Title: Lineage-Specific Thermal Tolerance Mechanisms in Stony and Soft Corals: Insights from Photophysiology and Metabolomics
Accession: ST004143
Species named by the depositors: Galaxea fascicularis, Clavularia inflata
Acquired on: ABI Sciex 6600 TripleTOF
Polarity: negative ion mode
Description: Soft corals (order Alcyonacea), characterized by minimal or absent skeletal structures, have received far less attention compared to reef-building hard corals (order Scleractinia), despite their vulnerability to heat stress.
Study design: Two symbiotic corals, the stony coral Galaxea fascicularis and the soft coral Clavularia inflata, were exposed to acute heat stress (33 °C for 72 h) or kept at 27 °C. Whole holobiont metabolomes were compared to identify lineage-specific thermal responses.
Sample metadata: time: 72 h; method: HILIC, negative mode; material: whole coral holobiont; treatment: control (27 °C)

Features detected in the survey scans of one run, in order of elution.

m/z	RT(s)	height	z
377.119	111	6.3e3	-
581.173	111	5.5e3	-
864.575	112	2.4e4	1
182.048	112	2.2e4	-
793.579	112	1.4e4	-
910.587	112	1.3e4	-
804.556	112	1.1e4	-
583.357	112	3.6e3	-
836.577	112	3.3e3	-
1059.644	112	2.8e3	-
303.159	112	2.8e3	-
371.107	112	2.6e3	-
293.175	112	2.6e3	-
156.066	112	2.4e3	-
790.550	113	2.0e4	1
817.571	113	1.8e4	-
912.590	113	1.4e4	1
313.238	113	1.2e4	-
311.222	113	9.4e3	-
300.075	113	5.6e3	-
463.153	113	4.1e3	-
395.170	113	3.4e3	-
654.380	113	3.2e3	-
388.080	113	2.8e3	-
227.201	113	2.4e3	-
866.587	113	1.6e4	1
908.571	113	1.5e4	-
570.323	113	4.7e3	-
809.576	113	3.8e3	-
256.049	113	3.0e3	-
789.546	114	2.3e4	-
802.551	114	2.1e4	1
365.195	114	2.1e4	1
786.572	114	1.8e4	1
762.527	114	1.5e4	1
483.270	114	1.0e4	1
811.560	114	9.4e3	-
605.354	114	8.0e3	1
248.017	114	4.1e3	-
879.617	114	2.8e3	-
